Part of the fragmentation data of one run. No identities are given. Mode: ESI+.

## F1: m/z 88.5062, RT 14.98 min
[87.0040,1.00],
[86.0058,0.05],
[77.9978,0.03],
[81.9388,0.01]

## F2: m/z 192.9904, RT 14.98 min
[164.9843,1.00],
[90.9441,0.28],
[148.9886,0.21],
[165.9875,0.17],
[162.9821,0.16],
[144.9563,0.10],
[137.9650,0.10],
[163.9775,0.09],
[119.9615,0.08],
[183.0084,0.08],
[90.9046,0.08],
[170.9700,0.08],
[80.9471,0.07],
[167.0308,0.07],
[134.9546,0.07],
[168.9214,0.06],
[128.0171,0.06],
[168.9475,0.06],
[160.9754,0.06],
[130.9428,0.06],
[118.9384,0.06],
[150.9675,0.06]

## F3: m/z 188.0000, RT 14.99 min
[181.9491,1.00],
[163.9395,0.46],
[136.9517,0.34],
[128.9488,0.28],
[118.9408,0.27],
[135.9419,0.24],
[119.9495,0.23],
[119.9725,0.23],
[164.9841,0.22],
[146.9593,0.21],
[114.9734,0.19],
[145.9279,0.19],
[159.9672,0.17],
[145.9525,0.17],
[131.9755,0.16],
[125.9582,0.15],
[163.9616,0.11],
[90.9474,0.11],
[182.9568,0.10],
[118.9638,0.10],
[187.9964,0.10],
[89.9356,0.10]

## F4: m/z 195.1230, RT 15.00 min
[164.9840,1.00],
[173.9816,0.52],
[148.9954,0.46],
[192.9783,0.38],
[146.9716,0.26],
[90.9052,0.19],
[154.9659,0.19],
[116.9684,0.17],
[165.9860,0.17],
[152.9707,0.16],
[135.0433,0.16],
[172.9765,0.16],
[188.9238,0.15],
[104.9669,0.14],
[118.9559,0.14],
[129.9913,0.14],
[173.9469,0.14],
[170.9705,0.14],
[183.9649,0.14],
[142.9765,0.12],
[132.9586,0.10],
[118.9870,0.10]

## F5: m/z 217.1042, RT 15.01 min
[217.1020,1.00],
[79.0212,0.14],
[215.0888,0.12],
[113.9586,0.09],
[173.9804,0.09],
[196.9555,0.08],
[134.9822,0.06],
[137.9612,0.06],
[119.9346,0.06],
[152.9955,0.06],
[155.9730,0.05],
[152.9418,0.05],
[134.9541,0.04],
[171.9527,0.04],
[181.9514,0.04],
[194.9854,0.04],
[110.9039,0.04],
[135.9273,0.04],
[163.8754,0.04],
[180.8850,0.04],
[133.9246,0.04],
[213.9078,0.04]

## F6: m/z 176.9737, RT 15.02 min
[114.9724,1.00],
[159.9703,0.77],
[84.9600,0.69],
[128.9513,0.65],
[153.9571,0.63],
[149.0128,0.62],
[176.9722,0.56],
[158.9630,0.54],
[92.9004,0.51],
[141.9579,0.49],
[152.9656,0.42],
[133.9326,0.35],
[167.0247,0.29],
[125.0029,0.25],
[131.0072,0.24],
[134.9572,0.23],
[160.9573,0.21],
[90.9488,0.20],
[100.9431,0.20],
[139.9624,0.19],
[135.9514,0.17],
[149.9820,0.17]

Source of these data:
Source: Mus musculus
Mass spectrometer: Bruker impact HD (Q-TOF)
Preparation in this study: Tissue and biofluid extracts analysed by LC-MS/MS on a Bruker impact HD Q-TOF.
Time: embryonic day 17.5
Study: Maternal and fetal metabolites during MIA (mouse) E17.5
